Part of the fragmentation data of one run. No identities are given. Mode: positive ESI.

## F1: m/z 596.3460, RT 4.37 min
[143.0896, 41] [147.0462, 48] [159.0518, 33]
[217.1063, 51] [247.0655, 33] [248.0587, 53]
[259.1141, 31] [271.9911, 54] [275.0830, 29]
[322.0768, 33] [365.1419, 38] [383.1544, 30]
[425.1731, 31] [432.0824, 65] [433.0739, 30]
[455.1469, 29] [471.1003, 42] [473.8987, 31]
[503.2077, 28] [510.1046, 44] [519.1231, 45]
[535.2283, 100] [536.2110, 30] [539.2995, 64]
[555.2667, 30] [578.2645, 35] [579.2434, 29]
[581.2560, 35]

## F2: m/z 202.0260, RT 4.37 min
[107.0915, 34] [111.9854, 52] [120.9798, 86]
[121.0249, 54] [130.0485, 31] [134.1070, 28]
[140.0353, 39] [144.0497, 29] [145.0367, 43]
[145.0605, 53] [155.0421, 32] [156.0521, 31]
[156.0806, 29] [159.0237, 38] [159.1100, 43]
[160.0450, 32] [160.0698, 79] [161.1000, 36]
[161.1347, 30] [163.0072, 29] [163.0272, 56]
[164.0510, 100] [164.0658, 82] [165.0143, 56]
[174.1045, 30] [175.0742, 28] [183.1100, 51]
[188.0317, 29]

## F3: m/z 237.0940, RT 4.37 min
[122.1051, 27] [122.9313, 31] [137.9267, 19]
[142.0327, 20] [155.0896, 24] [159.1188, 39]
[180.0005, 19] [181.0872, 21] [183.0114, 16]
[183.1177, 18] [195.0146, 22] [195.0506, 16]
[195.1209, 30] [195.9293, 100] [196.1310, 20]
[196.9358, 59] [197.0731, 48] [197.9225, 24]
[197.9337, 19] [199.0162, 42] [200.0812, 27]
[209.0608, 25] [211.0951, 17] [211.1433, 23]
[221.1249, 28] [237.0919, 32]

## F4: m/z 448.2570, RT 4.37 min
[105.0738, 39] [143.0867, 44] [173.0928, 50]
[187.1095, 37] [203.1114, 36] [226.0216, 40]
[235.1212, 100] [266.8408, 31] [273.0871, 39]
[302.0759, 34] [320.0780, 48] [335.1798, 72]
[347.1510, 77] [360.1717, 43] [365.1183, 63]
[388.0830, 56] [403.1235, 31] [403.2015, 51]
[404.2534, 33] [409.1544, 31] [409.1893, 35]
[413.2817, 39] [429.7179, 53] [430.2720, 34]
[431.1953, 48] [431.2544, 46] [433.2603, 82]
[433.2878, 70]

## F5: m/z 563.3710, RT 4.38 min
[101.0613, 62] [137.0637, 53] [147.0432, 48]
[148.0419, 64] [149.0950, 43] [184.0761, 47]
[224.0525, 56] [280.1942, 78] [296.1367, 87]
[308.0555, 48] [329.0895, 50] [353.1472, 72]
[367.9512, 47] [390.1928, 100] [394.9903, 45]
[405.4044, 66] [439.0111, 44] [441.8015, 49]
[445.2042, 44] [487.2421, 56] [519.0695, 85]
[523.4706, 82] [527.3293, 57] [544.3093, 46]
[545.2448, 81] [545.6879, 49] [546.3193, 68]
[547.2778, 47]

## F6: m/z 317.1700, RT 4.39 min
[131.0899, 8] [133.0645, 12] [136.0651, 9]
[147.1206, 9] [158.0900, 9] [159.0803, 33]
[161.0955, 14] [163.0663, 9] [199.1520, 9]
[207.1111, 9] [217.1658, 7] [229.1617, 7]
[239.0859, 9] [255.1481, 10] [255.1797, 8]
[257.1513, 7] [275.0826, 7] [279.0311, 7]
[279.0906, 18] [279.1186, 7] [299.1689, 16]
[299.1995, 100] [300.2027, 8] [301.1447, 8]
[301.1673, 10] [301.1839, 25] [303.2003, 7]
[317.1732, 27]

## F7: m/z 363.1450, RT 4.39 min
[105.0715, 43] [152.0405, 44] [185.1329, 28]
[199.0878, 40] [209.0085, 25] [211.1344, 31]
[218.9819, 30] [227.0900, 34] [236.1163, 25]
[267.0269, 28] [291.1495, 26] [305.1286, 45]
[307.0594, 28] [317.1667, 33] [321.1185, 48]
[323.1391, 64] [323.1535, 36] [324.0193, 27]
[325.0825, 30] [325.1468, 32] [327.1845, 43]
[331.1564, 35] [345.1657, 53] [347.1488, 88]
[347.1830, 100] [348.1441, 35] [349.0644, 28]
[349.1590, 39]

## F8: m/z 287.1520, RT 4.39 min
[113.0652, 45] [122.1238, 44] [131.0860, 56]
[155.0696, 61] [175.1089, 44] [188.9083, 100]
[196.0017, 35] [205.9078, 33] [206.9197, 83]
[223.1487, 36] [227.0551, 45] [227.0813, 67]
[229.1573, 33] [242.1127, 56] [243.0653, 45]
[245.1035, 44] [245.1946, 35] [247.9430, 40]
[249.0254, 86] [249.1166, 42] [253.1885, 40]
[255.1729, 34] [258.0648, 40] [269.1610, 33]
[269.1859, 54] [270.1951, 33] [271.1737, 79]
[273.1880, 33]

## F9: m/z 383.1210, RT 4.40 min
[167.0715, 13] [237.1097, 13] [257.0889, 13]
[267.1073, 13] [301.0996, 27] [303.1161, 49]
[305.1120, 15] [305.1365, 100] [307.0931, 19]
[323.1684, 16] [327.2056, 14] [328.1242, 22]
[337.1920, 26] [339.2153, 21] [340.1336, 14]
[343.1902, 29] [345.1139, 14] [351.1176, 21]
[357.1554, 13] [365.1703, 28] [366.1999, 13]
[367.0770, 23] [367.1712, 16] [367.2011, 19]
[367.2584, 19] [368.2725, 15] [369.1648, 13]
[383.1172, 22]

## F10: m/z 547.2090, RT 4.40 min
[79.0572, 27] [147.0468, 100] [148.0441, 21]
[217.0952, 30] [231.1065, 34] [269.1194, 25]
[291.1069, 29] [296.1511, 26] [315.1037, 36]
[326.1330, 20] [352.1260, 25] [377.1969, 22]
[383.1432, 35] [388.0058, 20] [406.1813, 27]
[429.2197, 35] [466.1573, 22] [473.0717, 21]
[488.0614, 36] [503.1579, 23] [507.0785, 25]
[507.1544, 25] [509.2028, 22] [511.3053, 28]
[528.3053, 43] [531.1411, 29] [531.2105, 51]
[532.3966, 25]

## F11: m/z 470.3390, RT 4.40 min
[105.0726, 34] [111.0415, 60] [135.0793, 37]
[145.1002, 48] [179.1036, 32] [189.1708, 62]
[221.1577, 45] [233.9560, 44] [258.0806, 58]
[281.0978, 40] [286.2011, 51] [304.0788, 33]
[308.2170, 30] [332.1405, 33] [385.1777, 35]
[389.1919, 74] [413.1129, 73] [417.1618, 32]
[429.1745, 40] [430.2147, 100] [431.2211, 84]
[432.0795, 32] [432.1224, 34] [433.0873, 33]
[433.1830, 37] [452.1944, 44] [453.2923, 31]
[470.3413, 80]

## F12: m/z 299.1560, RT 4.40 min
[131.0893, 16] [141.0207, 13] [146.0357, 14]
[147.0809, 12] [159.0808, 17] [175.0730, 15]
[177.0555, 64] [179.0718, 15] [197.1319, 13]
[199.0887, 14] [199.1042, 13] [219.9485, 15]
[239.0853, 54] [243.0829, 21] [243.1396, 19]
[253.1035, 16] [257.0950, 100] [257.1744, 13]
[258.0877, 14] [258.1092, 19] [259.0990, 12]
[261.0731, 17] [263.1801, 14] [272.8472, 26]
[281.2711, 20] [283.0991, 17] [283.1650, 15]
[299.1587, 66]

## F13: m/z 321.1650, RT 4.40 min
[133.1039, 16] [153.0876, 26] [174.0566, 36]
[199.0951, 17] [218.1615, 19] [239.0863, 17]
[241.0497, 56] [243.0874, 22] [247.1281, 24]
[263.0702, 32] [263.1527, 37] [265.1042, 27]
[277.0837, 19] [280.1060, 20] [281.0950, 100]
[281.1384, 23] [282.0827, 33] [282.1267, 20]
[282.2231, 19] [283.0348, 18] [283.0761, 23]
[283.1100, 35] [303.1203, 19] [305.1279, 42]
[305.1413, 18] [306.1375, 17] [307.1330, 22]
[321.1652, 62]

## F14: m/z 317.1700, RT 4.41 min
[133.1044, 20] [145.0536, 12] [161.1304, 11]
[185.1306, 15] [188.9058, 11] [219.0986, 14]
[236.0472, 11] [237.0606, 11] [243.1437, 10]
[247.0632, 10] [275.1405, 10] [276.9927, 10]
[277.0977, 19] [277.2289, 12] [279.0711, 11]
[279.0843, 30] [279.1003, 17] [279.1185, 13]
[280.0924, 11] [281.1871, 12] [299.1387, 13]
[301.1766, 12] [303.0395, 10] [315.0486, 15]
[317.1700, 100]

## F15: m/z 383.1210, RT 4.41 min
[182.0331, 6] [189.0344, 5] [215.0798, 6]
[215.0925, 13] [217.0763, 5] [237.0675, 6]
[243.0808, 5] [253.0648, 7] [289.0918, 7]
[305.1378, 8] [313.2034, 5] [321.1652, 10]
[322.1794, 5] [323.1398, 5] [325.1489, 5]
[339.2093, 100] [340.2128, 18] [341.1907, 10]
[345.1379, 10] [351.1331, 6] [351.1732, 8]
[365.1996, 5] [367.2201, 6] [368.1770, 6]
[369.1530, 5] [369.1791, 29] [377.7001, 5]
[383.1172, 5]

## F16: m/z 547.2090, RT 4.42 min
[105.0690, 52] [147.0450, 91] [181.0377, 100]
[183.0612, 51] [189.9922, 43] [197.0742, 41]
[281.1263, 44] [315.0964, 38] [352.6666, 47]
[355.1160, 39] [359.1797, 43] [368.2461, 71]
[378.9260, 55] [381.1300, 63] [383.1460, 61]
[384.1427, 46] [392.0818, 39] [410.0871, 49]
[410.9466, 80] [423.6856, 43] [425.0255, 44]
[453.0978, 50] [483.1482, 38] [484.1682, 46]
[486.0539, 57] [528.1487, 45] [529.2363, 39]
[529.2772, 74]

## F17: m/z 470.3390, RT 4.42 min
[227.1337, 32] [245.0574, 25] [279.1165, 34]
[280.1080, 55] [327.2329, 24] [344.9709, 28]
[349.1519, 24] [351.1275, 28] [386.0099, 79]
[386.1102, 27] [386.9920, 29] [387.0092, 100]
[387.1652, 26] [388.0119, 33] [388.1418, 24]
[388.9998, 26] [389.1834, 29] [413.0785, 31]
[416.1150, 35] [427.1591, 31] [428.1520, 34]
[429.9993, 38] [431.1736, 27] [432.1062, 38]
[432.1351, 28] [433.1791, 31] [453.2317, 36]
[470.3394, 33]

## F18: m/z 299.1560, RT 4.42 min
[109.1016, 4] [131.0919, 4] [161.0983, 7]
[173.0052, 4] [177.0560, 6] [199.0912, 86]
[204.0267, 5] [215.0658, 4] [215.0847, 9]
[216.0876, 5] [217.1079, 6] [217.9737, 10]
[220.0513, 5] [225.0683, 12] [229.0907, 7]
[229.1107, 5] [231.1351, 5] [239.0899, 5]
[241.0820, 5] [243.0795, 100] [244.0860, 4]
[257.0969, 20] [259.1347, 4] [261.0928, 12]
[269.0981, 4] [281.0538, 4] [281.0939, 7]
[281.1913, 5]

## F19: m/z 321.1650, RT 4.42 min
[159.1126, 9] [171.0670, 9] [199.0911, 100]
[215.0853, 14] [215.1061, 9] [217.0986, 13]
[219.0638, 9] [241.0526, 16] [243.0803, 95]
[247.1291, 11] [257.1564, 10] [261.0932, 16]
[275.1841, 12] [277.0937, 10] [277.1895, 8]
[279.0732, 11] [279.1159, 18] [281.0952, 14]
[281.1275, 13] [283.1119, 9] [285.1495, 17]
[303.1277, 14] [303.1593, 27] [304.1822, 8]
[305.1353, 11] [305.2567, 9] [308.0650, 10]
[321.1676, 64]

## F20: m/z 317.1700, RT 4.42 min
[145.0929, 12] [147.0790, 29] [157.1059, 20]
[173.1285, 13] [173.1840, 17] [175.1138, 15]
[193.0795, 15] [201.1350, 17] [229.1228, 17]
[236.1494, 18] [241.1576, 22] [247.1367, 34]
[256.0950, 13] [257.1512, 31] [270.0536, 13]
[271.1173, 17] [275.0786, 13] [278.0239, 27]
[279.0954, 17] [285.1503, 38] [299.1933, 13]
[300.0320, 13] [300.1604, 19] [301.2177, 14]
[302.1827, 21] [303.1596, 59] [315.0464, 75]
[317.1720, 100]

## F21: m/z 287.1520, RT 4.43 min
[105.0690, 23] [131.0831, 26] [137.0617, 21]
[155.0760, 29] [161.9164, 19] [166.0551, 22]
[171.1132, 18] [183.0282, 19] [186.0302, 48]
[186.9127, 22] [187.0753, 34] [188.9051, 100]
[204.0291, 22] [206.9181, 39] [227.0859, 24]
[231.1071, 18] [243.0762, 18] [243.0934, 33]
[243.1636, 18] [245.0943, 73] [246.0964, 20]
[258.0490, 18] [263.0878, 36] [268.9768, 29]
[269.0945, 36] [271.1081, 19] [271.1685, 21]
[273.1866, 41]

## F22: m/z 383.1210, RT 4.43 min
[135.0771, 2] [171.1012, 3] [215.0844, 2]
[227.1276, 2] [300.1033, 2] [301.1065, 2]
[302.1133, 2] [323.1883, 2] [325.1627, 4]
[327.1213, 2] [328.0504, 2] [334.1034, 3]
[339.2096, 10] [341.1064, 3] [341.1913, 3]
[343.1507, 100] [344.1556, 16] [345.1347, 3]
[345.1589, 5] [369.1456, 8] [369.1869, 2]

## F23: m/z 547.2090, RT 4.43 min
[151.0385, 21] [184.0698, 22] [291.1871, 30]
[293.0677, 40] [297.1503, 25] [306.8260, 44]
[309.1976, 28] [325.1039, 59] [337.1052, 33]
[338.1849, 23] [342.1680, 100] [351.1813, 23]
[364.0975, 22] [371.1647, 37] [376.1252, 26]
[445.1690, 22] [453.9695, 27] [485.2833, 33]
[509.1976, 30] [511.3020, 48] [513.2795, 29]
[528.1562, 23] [529.2742, 40] [530.3527, 24]
[531.1514, 33] [531.1970, 39] [532.2113, 37]
[532.2419, 32]

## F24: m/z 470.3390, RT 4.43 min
[143.0856, 21] [173.0343, 36] [177.0552, 22]
[213.1173, 38] [229.0163, 32] [243.0320, 28]
[253.1090, 23] [276.1121, 25] [277.1397, 30]
[281.1011, 78] [298.1105, 22] [299.1090, 36]
[313.2162, 21] [337.1743, 24] [352.1579, 19]
[367.1407, 46] [385.1517, 25] [387.0000, 28]
[387.2063, 22] [396.0905, 25] [396.1309, 21]
[398.1016, 100] [399.1072, 32] [430.1708, 22]
[433.1810, 24] [453.2414, 20] [454.1862, 26]
[455.1284, 39]

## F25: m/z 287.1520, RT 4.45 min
[121.0636, 63] [131.0845, 59] [160.9151, 46]
[167.0820, 46] [175.1183, 44] [188.9066, 91]
[195.1170, 46] [199.1473, 56] [201.0980, 51]
[205.9134, 46] [206.9091, 78] [208.0237, 96]
[208.9146, 57] [213.0730, 60] [227.0802, 100]
[227.1455, 72] [243.1199, 50] [245.1035, 56]
[245.8568, 50] [247.0593, 56] [247.0916, 52]
[258.0508, 75] [259.0709, 47] [259.1068, 81]
[259.1676, 46] [269.1854, 76] [271.0429, 65]
[273.0910, 47]

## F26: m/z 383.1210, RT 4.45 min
[101.0185, 4] [135.0803, 3] [237.1073, 3]
[279.0946, 4] [280.1872, 3] [281.1162, 3]
[297.1032, 3] [299.0782, 5] [300.1159, 4]
[307.1242, 3] [320.0984, 3] [323.0881, 7]
[323.1759, 3] [337.1977, 12] [341.1069, 4]
[341.1257, 3] [342.1843, 4] [343.0846, 5]
[343.1528, 100] [344.1529, 16] [345.1654, 6]
[351.0894, 8] [352.0915, 6] [365.0919, 6]
[365.1558, 5] [365.1827, 17] [365.2019, 6]
[366.1469, 3]

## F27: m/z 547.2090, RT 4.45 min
[147.0506, 14] [237.1040, 22] [258.9700, 14]
[299.1018, 18] [337.1933, 46] [362.0162, 15]
[383.1450, 16] [384.1490, 15] [403.0096, 14]
[440.0106, 30] [457.3185, 18] [465.1676, 26]
[491.2454, 15] [493.2715, 18] [501.2309, 17]
[503.1887, 13] [507.1764, 14] [510.2200, 18]
[513.3074, 30] [529.3057, 14] [529.3527, 15]
[531.2717, 26] [531.3238, 100] [531.3452, 31]
[532.1597, 27] [532.3264, 32] [539.5836, 49]
[547.2119, 19]

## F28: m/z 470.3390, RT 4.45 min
[147.1191, 47] [169.1008, 49] [194.0026, 70]
[225.1602, 89] [227.0814, 83] [247.0574, 50]
[253.0955, 57] [257.0496, 79] [263.1439, 50]
[269.0707, 47] [278.1872, 79] [281.0648, 55]
[293.2119, 51] [295.2116, 48] [314.0750, 100]
[328.0931, 54] [333.1468, 52] [353.1896, 65]
[367.9102, 57] [383.1233, 96] [386.0045, 83]
[386.0761, 75] [399.1024, 59] [429.1451, 59]
[430.2247, 49] [432.1295, 59] [453.2539, 48]
[455.2560, 67]

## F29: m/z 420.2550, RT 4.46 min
[109.1012, 6] [121.1044, 6] [124.0404, 100]
[125.0425, 8] [139.1163, 7] [187.1433, 5]
[237.1047, 7] [279.2303, 8] [305.3171, 5]
[333.1753, 6] [337.1950, 33] [347.1245, 5]
[357.2417, 6] [361.1885, 9] [363.2116, 8]
[374.0162, 7] [375.2072, 6] [377.1447, 5]
[379.0824, 7] [379.1696, 6] [379.2020, 9]
[383.2091, 7] [387.1880, 7] [387.2117, 11]
[401.2308, 6] [403.2006, 8] [405.2254, 21]
[406.1932, 6]

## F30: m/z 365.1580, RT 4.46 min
[107.0841, 12] [207.0684, 10] [220.0964, 11]
[233.1048, 12] [241.0942, 10] [269.1144, 11]
[295.1075, 10] [301.1724, 74] [302.1757, 23]
[303.1754, 10] [308.0248, 13] [319.1510, 11]
[319.1872, 48] [320.1857, 11] [321.1477, 12]
[321.1935, 16] [321.2095, 11] [323.1198, 11]
[324.1522, 13] [325.1523, 14] [327.1793, 16]
[333.1652, 27] [347.1783, 68] [348.1418, 17]
[348.1836, 23] [349.1556, 18] [349.2044, 19]
[351.1740, 100]

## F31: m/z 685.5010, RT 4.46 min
[237.1067, 19] [319.1877, 8] [337.1959, 84]
[338.2001, 18] [354.2147, 12] [369.1821, 17]
[383.1964, 8] [395.2020, 9] [409.2186, 50]
[410.2193, 10] [435.2332, 18] [449.2480, 35]
[450.2513, 11] [491.2950, 61] [492.2989, 23]
[495.3004, 8] [505.3120, 8] [509.3013, 8]
[513.3153, 17] [517.3080, 15] [531.3253, 100]
[532.3288, 36] [549.3371, 14] [595.3925, 10]
[613.4047, 93] [614.4048, 31] [615.4055, 9]
[631.4158, 7]

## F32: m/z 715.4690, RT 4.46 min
[170.9958, 2] [185.0113, 3] [199.0275, 2]
[211.0396, 4] [227.0362, 23] [228.0421, 2]
[229.0372, 8] [239.0673, 2] [241.0720, 2]
[249.0575, 2] [265.0566, 3] [266.0637, 6]
[267.0682, 100] [268.0710, 14] [269.0686, 7]
[287.0763, 2] [348.1409, 4] [349.1458, 35]
[350.1473, 8] [351.1466, 6] [367.1557, 24]
[368.1592, 4] [369.1567, 11] [384.1659, 3]
[385.1671, 14] [386.1678, 3] [387.1680, 26]
[388.1677, 5]

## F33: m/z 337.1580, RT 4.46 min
[91.0136, 32] [98.9744, 46] [177.0559, 32]
[197.1287, 43] [204.1510, 24] [219.0966, 33]
[225.0152, 35] [242.0843, 30] [251.0941, 25]
[257.0455, 84] [293.1805, 26] [294.0354, 24]
[295.0730, 47] [295.1119, 100] [295.1361, 29]
[295.1507, 59] [298.0688, 26] [299.1510, 42]
[301.1768, 85] [302.1776, 25] [308.1310, 64]
[309.1297, 54] [313.1077, 70] [318.1713, 28]
[319.1866, 83] [319.2042, 39] [321.2262, 26]

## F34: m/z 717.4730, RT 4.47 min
[158.9930, 8] [170.9957, 9] [185.0120, 10]
[197.0450, 7] [199.0268, 8] [227.0367, 20]
[228.0396, 6] [229.0364, 28] [231.0323, 13]
[241.0721, 8] [267.0670, 50] [268.0695, 23]
[269.0702, 28] [270.0681, 7] [271.0652, 9]
[349.1454, 19] [350.1453, 15] [351.1456, 20]
[353.1421, 7] [367.1538, 11] [368.1576, 12]
[369.1592, 50] [371.1533, 21] [386.1701, 6]
[387.1676, 100] [388.1688, 22] [389.1618, 35]
[390.1627, 9]

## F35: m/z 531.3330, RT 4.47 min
[265.1023, 1] [319.1851, 2] [337.1950, 7]
[338.1993, 1] [387.2039, 1] [391.2054, 1]
[399.2098, 1] [413.2256, 1] [415.2409, 2]
[457.2841, 1] [469.2825, 1] [475.2963, 2]
[476.2980, 1] [483.3003, 1] [485.3145, 1]
[487.3171, 1] [487.3452, 1] [493.2889, 3]
[494.2902, 1] [495.3057, 17] [496.3073, 4]
[497.2953, 1] [513.3143, 28] [514.3167, 8]
[515.3192, 3] [516.3273, 1] [517.3186, 1]
[531.3251, 100]

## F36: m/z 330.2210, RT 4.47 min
[146.0621, 8] [176.9989, 7] [205.0831, 8]
[213.1242, 8] [233.0727, 10] [233.1164, 12]
[241.1859, 8] [244.1720, 9] [247.0976, 11]
[249.0482, 10] [249.0629, 49] [249.0821, 9]
[251.0763, 100] [251.1001, 65] [252.0894, 10]
[258.0535, 12] [273.3101, 12] [281.0814, 8]
[287.0715, 9] [287.1557, 18] [289.0887, 16]
[290.0814, 31] [291.1187, 18] [295.1603, 8]
[312.0623, 9] [312.2503, 9] [315.0466, 15]
[316.0526, 14]

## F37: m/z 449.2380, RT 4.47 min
[110.0369, 4] [135.0294, 9] [152.0575, 90]
[153.0552, 7] [153.0674, 5] [219.0983, 5]
[237.1068, 4] [255.1180, 7] [337.1987, 6]
[367.1522, 7] [368.1662, 5] [375.2094, 19]
[376.2096, 4] [387.2063, 7] [393.2182, 21]
[394.2305, 6] [401.2250, 17] [403.1744, 4]
[403.2402, 37] [404.2449, 12] [409.1978, 4]
[411.2027, 5] [413.2255, 60] [414.2311, 18]
[415.2387, 4] [431.2376, 100] [432.2409, 24]
[433.2450, 6]

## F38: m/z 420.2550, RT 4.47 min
[124.0408, 9] [213.1185, 8] [237.1057, 9]
[265.0713, 9] [333.1715, 13] [337.1962, 54]
[338.1959, 11] [351.1671, 7] [361.1540, 9]
[361.1902, 14] [363.0471, 7] [365.1884, 15]
[367.2053, 7] [373.1933, 21] [375.2042, 12]
[379.1459, 10] [379.2108, 14] [381.0450, 7]
[381.1536, 10] [381.1695, 12] [383.2004, 10]
[385.1891, 13] [387.2086, 24] [401.2256, 8]
[402.2141, 10] [403.2051, 20] [403.2530, 8]
[405.2207, 100]

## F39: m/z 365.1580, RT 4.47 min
[147.1157, 11] [197.0744, 14] [215.0864, 10]
[231.0791, 15] [245.1091, 9] [251.1083, 9]
[252.1071, 8] [264.0786, 8] [295.1115, 12]
[297.1050, 8] [301.1722, 85] [302.1784, 12]
[304.1943, 8] [319.1682, 14] [319.1882, 40]
[321.1643, 13] [321.1914, 18] [323.1469, 10]
[325.1481, 8] [327.1787, 11] [333.1641, 58]
[347.1793, 80] [348.1820, 9] [349.1592, 13]
[349.2027, 9] [351.1724, 100] [362.0662, 8]
[365.1559, 16]

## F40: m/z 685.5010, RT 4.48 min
[237.1065, 15] [319.1844, 7] [337.1952, 62]
[338.2015, 14] [355.2114, 10] [369.1849, 9]
[395.1996, 7] [409.2161, 42] [410.2208, 10]
[413.2250, 9] [431.2364, 12] [435.2323, 16]
[436.2343, 7] [449.2480, 56] [450.2508, 14]
[491.2944, 32] [492.2962, 13] [495.3024, 12]
[513.3132, 25] [517.3107, 12] [531.3260, 100]
[532.3276, 31] [549.3376, 10] [595.3926, 8]
[613.4018, 79] [614.4070, 29] [615.4087, 8]
[631.4141, 8]

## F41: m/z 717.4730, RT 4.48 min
[156.9784, 7] [170.9951, 10] [185.0113, 14]
[199.0294, 15] [201.0237, 5] [227.0382, 7]
[229.0351, 12] [241.0737, 13] [243.0692, 5]
[267.0674, 62] [268.0702, 31] [269.0682, 37]
[270.0731, 7] [271.0639, 12] [287.0777, 6]
[349.1457, 9] [350.1476, 9] [351.1460, 14]
[353.1409, 6] [367.1574, 7] [368.1584, 5]
[369.1576, 30] [370.1636, 5] [371.1524, 8]
[387.1674, 100] [388.1699, 19] [389.1630, 37]
[390.1647, 5]

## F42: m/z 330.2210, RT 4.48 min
[145.1021, 6] [151.0234, 9] [161.0950, 5]
[165.0873, 5] [172.0703, 5] [173.0951, 5]
[205.0849, 5] [211.1444, 5] [226.0619, 5]
[233.1069, 6] [245.1565, 6] [247.0707, 5]
[249.0564, 38] [249.0831, 6] [250.0638, 13]
[251.0394, 8] [251.0723, 100] [251.0980, 43]
[266.1136, 6] [290.0837, 29] [291.0793, 11]
[291.0929, 9] [291.1217, 5] [293.1308, 10]
[314.1647, 5] [315.0486, 9] [315.0758, 6]
[315.1934, 8]

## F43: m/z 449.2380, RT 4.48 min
[152.0578, 30] [219.0956, 4] [237.1067, 5]
[255.1182, 7] [337.1959, 5] [363.2070, 2]
[375.2087, 16] [376.2171, 4] [377.2055, 3]
[387.2149, 3] [393.2197, 17] [394.2213, 4]
[394.2371, 2] [395.2047, 3] [395.2248, 3]
[399.2116, 2] [401.2269, 23] [402.2262, 5]
[403.2415, 36] [404.2423, 8] [411.2102, 9]
[413.2261, 63] [414.2299, 13] [415.2258, 3]
[419.2348, 3] [431.2371, 100] [432.2401, 20]
[433.2439, 6]

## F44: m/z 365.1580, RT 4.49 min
[121.1075, 8] [123.1225, 9] [219.0976, 19]
[233.0976, 8] [265.0507, 12] [273.1847, 10]
[283.0653, 22] [295.0977, 8] [301.1682, 100]
[301.1903, 22] [302.1779, 15] [305.1069, 8]
[319.1870, 81] [321.2036, 12] [323.1105, 15]
[325.1640, 11] [327.0466, 10] [327.0748, 13]
[327.1462, 12] [333.1628, 11] [347.1794, 93]
[347.2568, 14] [348.1844, 33] [349.0691, 12]
[349.1575, 25] [351.2011, 8] [351.2290, 9]
[365.1562, 19]

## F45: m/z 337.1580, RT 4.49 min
[106.0664, 18] [149.1264, 13] [157.0975, 13]
[159.0049, 20] [177.0553, 13] [179.1456, 14]
[237.0417, 21] [251.0981, 31] [253.0991, 12]
[254.1109, 18] [255.1057, 12] [279.0652, 14]
[294.2037, 19] [295.0618, 13] [295.1063, 24]
[295.1271, 48] [296.1468, 12] [297.1264, 12]
[299.1491, 12] [301.1764, 100] [301.2417, 17]
[302.1761, 14] [319.1873, 100] [319.2539, 14]
[320.1991, 35] [322.2007, 13] [337.1582, 65]

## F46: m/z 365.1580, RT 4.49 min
[83.0859, 10] [189.0395, 9] [219.0969, 23]
[230.1061, 13] [237.1101, 9] [240.0959, 9]
[251.1255, 9] [277.1356, 9] [279.1133, 10]
[283.0441, 12] [283.0651, 14] [284.0603, 9]
[295.1106, 10] [301.1754, 100] [302.1803, 29]
[303.1842, 11] [309.1265, 11] [319.1853, 43]
[320.1867, 13] [321.2108, 13] [327.0744, 28]
[331.1833, 8] [345.1569, 10] [346.1634, 12]
[347.1831, 96] [348.1902, 16] [349.1982, 19]
[351.1651, 12]

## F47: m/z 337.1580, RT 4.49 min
[83.0812, 20] [150.0863, 15] [191.9770, 19]
[198.0282, 21] [210.1148, 18] [233.1139, 16]
[245.1482, 14] [247.0454, 15] [251.0939, 33]
[253.0995, 36] [254.1044, 20] [255.0640, 16]
[257.1313, 17] [279.1108, 19] [294.2126, 15]
[295.1064, 37] [295.1519, 29] [296.0821, 21]
[296.1178, 24] [297.1583, 22] [299.1775, 15]
[301.1744, 100] [319.1865, 55] [320.1824, 26]
[321.1643, 26] [322.1968, 15] [323.2009, 16]
[337.1566, 48]

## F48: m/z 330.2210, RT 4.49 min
[109.0736, 10] [133.1001, 10] [149.1014, 8]
[157.1042, 11] [158.1108, 9] [171.1150, 8]
[201.0846, 10] [205.0794, 10] [233.1202, 10]
[249.0630, 72] [249.2532, 6] [250.0717, 12]
[251.0695, 48] [251.0946, 100] [254.2351, 8]
[271.0542, 8] [288.1034, 13] [289.1685, 6]
[290.0818, 45] [290.1896, 7] [291.0822, 9]
[293.0919, 7] [311.1407, 10] [311.1636, 7]
[312.2062, 8] [313.1860, 6] [315.0484, 11]
[315.0781, 8]

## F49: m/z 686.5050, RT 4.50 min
[319.1864, 8] [337.1948, 59] [338.1991, 16]
[369.1846, 73] [370.1890, 20] [383.2014, 12]
[391.2038, 17] [395.1994, 12] [409.2166, 75]
[410.2204, 23] [435.2323, 7] [449.2465, 22]
[450.2534, 8] [473.2873, 9] [491.2941, 100]
[492.2960, 47] [493.2921, 13] [495.2982, 7]
[509.3069, 16] [513.3137, 13] [514.3174, 9]
[517.3125, 9] [531.3254, 60] [532.3312, 33]
[595.3912, 10] [613.4024, 58] [614.4081, 40]
[615.4175, 8]

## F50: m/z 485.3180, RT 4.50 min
[81.0713, 2] [116.1090, 27] [117.1085, 3]
[123.1167, 7] [198.1836, 4] [216.1254, 2]
[223.1400, 2] [259.0855, 2] [311.0710, 2]
[325.1818, 3] [335.1763, 3] [347.2302, 2]
[401.2180, 2] [402.0798, 2] [403.2402, 2]
[438.3215, 2] [439.3258, 3] [445.2807, 2]
[447.3052, 4] [453.3358, 2] [467.1799, 2]
[467.2757, 4] [467.3055, 2] [468.1562, 2]
[469.2521, 3] [471.2687, 5] [471.3454, 6]
[485.3198, 100]

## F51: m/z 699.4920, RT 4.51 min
[333.1788, 2] [351.1852, 2] [369.1949, 100]
[370.1970, 16] [371.1890, 2] [582.2657, 2]
[664.3422, 3]

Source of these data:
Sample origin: Lecanicillium psalliotae
Acquired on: Xevo TQ MS
Study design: Pure cultures of the hyperparasitic fungus Lecanicillium psalliotae were grown on different solid substrates (oats, brown rice, white rice, coffee) to compare their metabolite profiles. Runs include blanks and a pooled QC.
Strain: H35
Medium: brown rice
Dataset: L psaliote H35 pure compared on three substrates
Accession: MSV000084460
